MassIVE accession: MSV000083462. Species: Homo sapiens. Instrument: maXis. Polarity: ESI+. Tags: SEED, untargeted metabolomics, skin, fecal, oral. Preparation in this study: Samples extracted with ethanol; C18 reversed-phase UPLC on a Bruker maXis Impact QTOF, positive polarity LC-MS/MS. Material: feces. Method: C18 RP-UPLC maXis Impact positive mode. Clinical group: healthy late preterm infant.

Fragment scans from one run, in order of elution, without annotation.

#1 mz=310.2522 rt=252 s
STRONG: 292.2406	310.2529
MEDIUM: 93.0737	107.0924	119.0903	121.1073	125.0648	149.0655	290.2227	293.2400	308.2388
WEAK: 105.0769	123.0876	149.1025	161.1017	189.1365	264.2482	275.2140

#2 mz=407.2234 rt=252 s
STRONG: 251.1358	407.2220
MEDIUM: 163.0864	219.1594	233.1231	237.1712	252.1393	265.1570	293.1482	405.2069	405.2415
WEAK: 93.0767	125.1013	135.1256	157.1068	171.1237	227.1378	351.2513

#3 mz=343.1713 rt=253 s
STRONG: 105.0391	163.0826
MEDIUM: 164.0869
WEAK: 95.0549	97.0685	99.0473	106.0422	107.0917	109.1067	119.0924	121.1069	133.1047	135.0872	137.1022	149.1013	155.1136	175.1214	181.0568

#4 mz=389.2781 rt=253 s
STRONG: 157.1089	353.2634	371.2758
MEDIUM: 119.0910	131.0919	133.1070	145.1077	159.1248	161.1402	171.1252	197.1417	211.1571	225.1743	229.1687	299.2146	317.2419	335.2527	354.2663

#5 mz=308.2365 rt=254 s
STRONG: 290.2253	308.2368
MEDIUM: 179.1386	262.2286	291.2278
WEAK: 122.0659	123.0732	136.0822	137.0893	178.1306	180.1425	192.1468	206.1629	263.2328

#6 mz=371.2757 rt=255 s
STRONG: 145.1078	157.1086	159.1243	197.1415	211.1579	252.1992	353.2649
MEDIUM: 107.0917	131.0929	133.1065	147.1241	169.1091	171.1254	183.1237	225.1741	335.2513	354.2703	371.2769

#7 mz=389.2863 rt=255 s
STRONG: 157.1086	159.1245	197.1417	353.2641	371.2759
MEDIUM: 133.1068	145.1077	147.1232	171.1235	173.1389	199.1564	211.1564	223.1564	225.1738	229.1686	335.2514	354.2679	372.2817

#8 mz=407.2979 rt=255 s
STRONG: 147.1237	157.1085	251.1351	307.2541	335.2545	353.2615
MEDIUM: 131.0923	133.1079	145.1062	159.1244	171.1242	211.1565	243.1496	354.2685	371.2752	405.1733	405.2086	405.2397

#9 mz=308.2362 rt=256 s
STRONG: 290.2247	308.2361
MEDIUM: 179.1388	262.2283	291.2278
WEAK: 122.0650	123.0736	136.0811	137.0888	178.1313	180.1424	192.1471	206.1632	263.2317	292.2316

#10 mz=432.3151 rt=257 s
STRONG: 128.0759	146.0875
MEDIUM: 119.0908	125.1029	139.0825	139.1174	153.0996	155.1133	181.1305	318.2001	417.2472	432.3167
WEAK: 100.0824	109.0697	123.0847	151.0797	165.0982	209.1261

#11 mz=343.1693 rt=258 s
STRONG: 105.0381	163.0824
MEDIUM: 123.0866	125.1007	181.0571
WEAK: 93.0738	95.0534	107.0905	127.1174	133.1062	135.0887	135.1217	149.1030	164.0857	165.0995	193.1662	205.1304	293.2241

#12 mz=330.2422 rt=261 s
STRONG: 149.0661	209.1262
MEDIUM: 105.0386	125.0653
WEAK: 95.0901	97.0686	121.0697	121.1070	127.1170	135.1234	150.0692	163.1192	181.1295	183.1451	191.1149	210.1287	277.1900	295.2019

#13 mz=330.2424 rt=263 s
STRONG: 149.0662
MEDIUM: 105.0384	209.1265
WEAK: 95.0902	125.0656	127.1165	150.0703	191.1158	295.2023

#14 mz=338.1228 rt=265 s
STRONG: 167.0759	273.1115	291.1234	335.1958	336.2037	338.1232
MEDIUM: 95.0531	95.0914	107.0898	109.1072	119.0891	123.0868	135.0846	149.0646	149.1051	154.0725	255.1042	336.2636

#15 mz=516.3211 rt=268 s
STRONG: 337.2676	462.2870	463.2896
MEDIUM: 126.0267	159.1235	199.1561	208.0726	209.1410	213.1724	227.1526	319.2553	338.2697
WEAK: 185.1409	211.1541	227.1887	241.2060	295.2538	464.2888

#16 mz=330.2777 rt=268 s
STRONG: 144.1445	149.0661
MEDIUM: 105.0378
WEAK: 105.0754	109.1063	125.0645	125.1017	126.1322	142.1665	145.1493	150.0687	158.1607	166.1292	184.1409	191.1179	209.1272

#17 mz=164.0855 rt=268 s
STRONG: 105.0395
MEDIUM: 77.0423	95.0538
WEAK: 106.0509

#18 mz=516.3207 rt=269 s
STRONG: 126.0270	227.1526	319.2566	337.2666	462.2865	463.2909
MEDIUM: 159.1240	185.1401	199.1544	208.0734	209.1410	213.1713	227.1891	338.2690	464.2914
WEAK: 157.1075	229.1674	241.2061

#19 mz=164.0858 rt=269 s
STRONG: 77.0422	95.0527	105.0406
WEAK: 78.0466	106.0467

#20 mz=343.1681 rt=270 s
STRONG: 105.0374	163.0819
MEDIUM: 163.1182
WEAK: 93.0748	105.0755	106.0408	107.0908	109.0698	111.0846	119.0928	127.1185	135.1234	139.0802	145.1070	149.1037	151.1165	155.1151	164.0864

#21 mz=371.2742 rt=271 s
STRONG: 145.1059	147.1231	157.1080	159.1241	197.1397	199.1553	211.1564	252.1979	335.2503	353.2616
MEDIUM: 119.0899	133.1077	143.0912	183.1240	185.1410	225.1711	237.1721	317.2399

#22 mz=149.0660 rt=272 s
STRONG: 105.0396
MEDIUM: 77.0428	95.0540	149.0664
WEAK: 96.0553	106.0429

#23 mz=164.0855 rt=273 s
STRONG: 105.0391
MEDIUM: 77.0428	95.0536
WEAK: 106.0429

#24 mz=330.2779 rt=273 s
STRONG: 149.0660	158.1606
MEDIUM: 105.0378
WEAK: 81.0739	111.0857	123.1217	140.1486	150.0679	156.1808	159.1642

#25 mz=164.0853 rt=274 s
STRONG: 105.0389
MEDIUM: 77.0426	95.0531
WEAK: 106.0429

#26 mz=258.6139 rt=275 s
STRONG: 105.0384	163.0813
MEDIUM: 197.0206	215.0313
WEAK: 77.0436	95.0541	106.0423	160.9973	164.0858	179.0086	212.1151	216.0333	233.0407

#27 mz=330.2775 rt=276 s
STRONG: 149.0659
MEDIUM: 105.0380	109.1051	152.1128	170.1243
WEAK: 95.0900	107.0903	110.1089	124.1164	125.1018	150.0693	153.0964	158.1610	168.1458	171.1267	186.1565	188.1357	209.0657

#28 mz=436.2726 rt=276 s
STRONG: 97.1065	125.0996	157.0919	175.1042	189.1190	213.1199	227.1375	231.1323	245.1488	319.1661	383.2223	433.2342	433.2747
MEDIUM: 171.1102	228.1409	401.2341	434.2442	434.2800

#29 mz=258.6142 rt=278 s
STRONG: 105.0381	163.0823	197.0203	215.0315
MEDIUM: 160.9978	179.0090
WEAK: 77.0428	95.0532	106.0413	112.9963	131.0068	164.0858	180.0129	191.0671	198.0241	209.0761	216.0343	233.0407

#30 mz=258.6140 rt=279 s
STRONG: 85.0327	105.0381	162.1198	163.0817	197.0206	215.0311
MEDIUM: 91.0578	105.0752	106.0420	119.0906	144.1073	179.0089
WEAK: 79.0579	95.0532	107.0533	133.0711	133.1066	160.9984

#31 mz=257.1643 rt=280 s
STRONG: 85.0325	105.0380	105.0743	144.1073	162.1193	163.0824	215.0316
MEDIUM: 79.0577	91.0585	103.0429	107.0542	119.0899	197.0208
WEAK: 93.0740	95.0900	106.0425	165.0978	179.0094

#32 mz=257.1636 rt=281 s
STRONG: 85.0325	105.0379	105.0742	144.1074	162.1190	163.0822
MEDIUM: 79.0585	91.0585	93.0733	95.0530	103.0440	107.0528	119.0907	133.0709	133.1072	197.0201	215.0299
WEAK: 81.0737

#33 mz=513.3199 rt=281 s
STRONG: 513.3205
MEDIUM: 85.0324	130.0914	144.1075	189.1711	333.2199
WEAK: 81.0744	119.0904	133.1063	157.0537	183.0731	203.1870	243.1580	261.1183	274.1193	334.2238	378.2793	387.2201

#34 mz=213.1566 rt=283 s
STRONG: 81.0736	105.0381	149.0643
MEDIUM: 77.0414	79.0593	91.0586	93.0734	95.0525	95.0896	105.0748	107.0891
WEAK: 67.0582	106.0410	117.0749	119.0892	135.0870	135.1215	149.1396

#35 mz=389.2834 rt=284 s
STRONG: 133.1055	145.1066	159.1227	211.1558	353.2621	371.2723
MEDIUM: 119.0896	125.1002	147.1225	157.1074	173.1400	185.1412	225.1717	229.1694	245.1628	247.1803	335.2511	354.2650

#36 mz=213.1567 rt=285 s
STRONG: 105.0387	149.0656
MEDIUM: 77.0415	81.0740	105.0720	106.0409
WEAK: 67.0559	91.0577	93.0737	95.0511	95.0894	107.0885	117.0755	150.0658

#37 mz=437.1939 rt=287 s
STRONG: 435.1795
MEDIUM: 235.1424	435.2871
WEAK: 175.1184	317.1489	377.1721	435.2540	437.1887

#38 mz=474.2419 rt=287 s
STRONG: 194.1246	261.1191	281.1599	291.1462
MEDIUM: 168.0715	235.1504	253.1619	263.0923	282.1625	292.1482
WEAK: 124.0456	175.1175	179.0874	195.1313	225.0968	233.0867	267.1638	309.1641

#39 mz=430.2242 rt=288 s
STRONG: 149.0657	235.1421
MEDIUM: 105.0390	175.1181	427.2852
WEAK: 89.0640	105.0744	123.0844	125.1016	133.1059	150.0679	151.1170	159.0693	169.1392	193.0936	247.1291	282.2268	428.2852

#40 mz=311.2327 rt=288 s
STRONG: 105.0381	149.0653
MEDIUM: 309.2162
WEAK: 81.0742	99.0463	107.0887	109.1069	123.0830	131.0904	133.1058	135.0855	143.0751	145.1055	151.1144	155.1120	165.0992	291.2524	309.2652

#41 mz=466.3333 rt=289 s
STRONG: 209.1401	319.2525	337.2641	412.3004
MEDIUM: 133.1046	145.1083	158.0883	159.1231	199.1536	213.1716	227.1495	291.1218	320.2570	338.2692	371.2706	413.3038	463.2821	464.2855

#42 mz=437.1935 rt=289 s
STRONG: 246.1501	435.1779	435.2512	435.2863
MEDIUM: 97.1051	125.1007	126.1039	175.1177	189.1200	190.1219	227.1364	228.1396	235.1422	245.1470	377.1708	437.1942
WEAK: 171.1095	172.1133

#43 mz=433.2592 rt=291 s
STRONG: 97.1046	125.1007	171.1077	189.1188	227.1356	245.1474
MEDIUM: 153.0964	246.1514	397.2369	415.2473
WEAK: 81.0727	83.0894	107.0897	126.1040	135.0858	143.1126	190.1234	228.1398

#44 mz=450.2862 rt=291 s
STRONG: 125.1004	171.1079	189.1182	227.1358	245.1479
MEDIUM: 97.1040	153.0973	228.1396	246.1496	397.2350	415.2516	447.2890
WEAK: 83.0881	143.1113	172.1147	211.1046	448.2624	448.2914

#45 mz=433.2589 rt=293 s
STRONG: 125.1005	189.1189	227.1357	245.1473
MEDIUM: 97.1050	171.1077	228.1398	397.2366	415.2466
WEAK: 83.0882	107.0898	126.1045	135.0836	143.1116	153.0954	190.1222	246.1505	416.2508

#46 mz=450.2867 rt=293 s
STRONG: 125.1000	189.1189	227.1358	245.1472	415.2491
MEDIUM: 97.1046	171.1070	228.1389	246.1505	397.2376
WEAK: 83.0901	126.1040	143.1104	190.1230	333.1777	416.2505	447.2619	448.2873

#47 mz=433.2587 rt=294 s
STRONG: 125.1006	189.1188	227.1357	245.1470
MEDIUM: 97.1049	171.1073	228.1390	397.2363	415.2476
WEAK: 83.0891	107.0896	126.1037	135.0851	143.1120	153.0962	190.1214	246.1508	416.2506

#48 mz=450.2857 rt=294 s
STRONG: 125.0998	189.1189	227.1354	245.1461
MEDIUM: 97.1053	171.1077	228.1389	397.2350	415.2477
WEAK: 107.0892	135.0864	153.0953	246.1497	398.2433	416.2518	447.2494	447.2874	448.2551

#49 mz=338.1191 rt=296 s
STRONG: 105.0374	123.0862	135.1224	145.1071	199.0891	336.2271	338.1191
MEDIUM: 135.0849	139.1152	147.1233	197.0185	221.1600	247.0883

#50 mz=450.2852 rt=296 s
STRONG: 125.1005	189.1163	227.1354	245.1457
MEDIUM: 97.1044	107.0899	171.1077	228.1388	397.2373	415.2469	447.2505
WEAK: 95.0629	109.1041	145.1056	153.0962	246.1498	395.3051	448.2579

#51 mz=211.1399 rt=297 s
STRONG: 105.0376	149.0638
MEDIUM: 95.0523
WEAK: 77.0413	79.0583	81.0751	83.0528	83.0916	91.0577	93.0725	97.0670	105.0737	106.0410	107.0893	119.0909	150.0678

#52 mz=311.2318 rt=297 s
STRONG: 105.0372	149.0648
MEDIUM: 81.0746	107.0909	109.1055	121.1050	123.0831	125.0996	145.1052	149.1021	223.2263	275.2078	293.2202	296.2689	309.2624
WEAK: 93.0746	95.0890	135.0849

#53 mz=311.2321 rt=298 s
STRONG: 105.0372	149.0643
MEDIUM: 81.0727	95.0891	107.0895	133.1053	139.1171	293.2225
WEAK: 79.0584	83.0525	91.0579	93.0729	109.1043	119.0904	149.0996	151.1178	163.1158	275.2068

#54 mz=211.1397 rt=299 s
STRONG: 105.0378	149.0648
MEDIUM: 95.0522
WEAK: 77.0426	83.0529	91.0569	95.0892	106.0410	107.0878	150.0697

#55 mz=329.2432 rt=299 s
STRONG: 105.0372	149.0644
MEDIUM: 109.1053	139.1166	151.1173	157.1279	293.2218
WEAK: 81.0734	93.0728	95.0888	97.1045	107.0897	121.1046	133.1064	155.1139	173.1231	193.1285	211.1386

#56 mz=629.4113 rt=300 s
STRONG: 381.3278	382.3309	399.3410
MEDIUM: 141.0221	400.3421
WEAK: 109.1047	145.1055	241.2022	255.2184	337.1168	345.1544	363.3152	364.3211	383.3357	417.3494	557.3624	575.3801	627.3569

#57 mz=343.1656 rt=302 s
STRONG: 105.0370	163.0810
MEDIUM: 164.0855
WEAK: 91.0603	105.0742	123.0843	131.0902	135.0517	135.1211	137.1014	149.0617	149.1016	151.1151	159.1191	163.1182	179.0741	211.1405	247.0939

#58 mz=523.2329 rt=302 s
STRONG: 403.1864	463.2081	521.3220	521.3607	523.2321
MEDIUM: 109.1054	117.0738	133.1064	135.1212	143.0898	143.1093	201.1360	283.1423	343.1646	464.2101	520.3311
WEAK: 261.1593	404.1911

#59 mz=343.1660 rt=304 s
STRONG: 105.0369	163.0804
MEDIUM: 164.0843
WEAK: 81.0736	93.0763	106.0392	107.0908	109.1052	121.1036	125.0998	135.1216	137.0991	147.1217	149.0635	247.0946	263.2138	291.2070	341.2417

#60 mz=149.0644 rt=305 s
STRONG: 95.0529	105.0385
MEDIUM: 77.0422	149.0644
WEAK: 78.0450	96.0572	106.0430

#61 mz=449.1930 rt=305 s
STRONG: 449.1927
MEDIUM: 125.1002	139.1155	203.1346	241.1497	245.1471	259.1640	333.1078	447.2511	447.2914
WEAK: 97.1037	121.0696	121.1050	149.1010	171.1069	189.1192	227.1354	334.1093

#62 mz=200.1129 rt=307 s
STRONG: 109.0556
MEDIUM: 106.0691	107.0759	108.0475	200.1134
WEAK: 80.0527	81.0354	110.0584	155.0909	167.0755	185.0885

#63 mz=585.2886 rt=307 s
STRONG: 297.1335	299.1487	463.2164	523.2316	583.2571	585.2890
MEDIUM: 298.1359	403.1864	462.2191	464.2272	524.2380
WEAK: 143.0911	287.1496	300.1509	360.2183	390.1929	404.2080	583.3257

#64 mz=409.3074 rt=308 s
STRONG: 147.1217	159.1219	161.1382	199.1537	355.2744	356.2785	407.2480
MEDIUM: 114.0700	133.1049	135.1211	145.1050	149.1378	173.1384	193.1294	195.1437	273.1924	337.2665	373.2825

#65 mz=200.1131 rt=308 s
STRONG: 109.0554
MEDIUM: 106.0689	107.0757	108.0474	200.1141
WEAK: 80.0528	91.0600	106.0493	110.0582	155.0738	183.0852	185.0874	198.0966

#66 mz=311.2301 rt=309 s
STRONG: 105.0368	149.0644
MEDIUM: 107.0508	107.0887	141.1302	163.1158	165.0954	309.2117
WEAK: 95.0879	109.1047	119.0897	121.1049	129.0741	131.0902	135.0846	147.0855	149.0997	193.1292

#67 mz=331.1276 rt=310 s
STRONG: 121.0318	149.0639	165.0598
MEDIUM: 105.0365	150.0668
WEAK: 106.0399	122.0351	133.1037	166.0635

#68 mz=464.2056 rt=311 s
STRONG: 149.0635
MEDIUM: 105.0385	149.0276
WEAK: 106.0436	107.0838	125.1003	133.1072	150.0319	150.0677	193.0946	227.1372	281.1106	393.0953	425.3246	461.2731	461.3287	462.2849	462.3391

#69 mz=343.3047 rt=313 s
STRONG: 105.0368	163.0794	240.2392
MEDIUM: 241.2436
WEAK: 95.0889	106.0391	109.1047	164.0833	183.1788

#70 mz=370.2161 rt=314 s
STRONG: 355.2740
MEDIUM: 93.0738	105.0728	107.0903	119.0890	132.0152	133.1039	145.1050	147.1208	157.1049	159.1205	185.1395	189.1699	213.1731	239.1873	245.1595	254.2094	273.1921

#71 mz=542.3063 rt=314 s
STRONG: 162.1171
MEDIUM: 125.0979	133.1061	155.1119	163.1208	337.1154	483.2263	539.3029	539.3308
WEAK: 95.0892	149.0625	227.1375	227.1680	233.0838	261.1209	355.2725	381.2036	540.3318

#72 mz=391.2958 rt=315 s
STRONG: 355.2728
MEDIUM: 107.0892	119.0889	133.1043	145.1056	147.1208	161.1365	213.1707	356.2768
WEAK: 93.0722	105.0729	121.1058	149.0995	159.1205	171.1187	199.1519	247.1744	261.1937

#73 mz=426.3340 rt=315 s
STRONG: 355.2727
MEDIUM: 356.2770	373.2844
WEAK: 105.0734	107.0896	133.1053	145.1049	147.1217	159.1234	161.1384	173.1383	199.1542	213.1679	227.1841	245.1588	261.1928	273.1957	423.3319

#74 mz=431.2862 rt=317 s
STRONG: 125.0999	431.2864
MEDIUM: 105.0743	109.1040	121.0704	123.0829	123.1199	135.0858	155.1101	171.1066	189.1174	227.1316	245.1433	429.2271	429.2927
WEAK: 149.0642	217.1516	357.2777
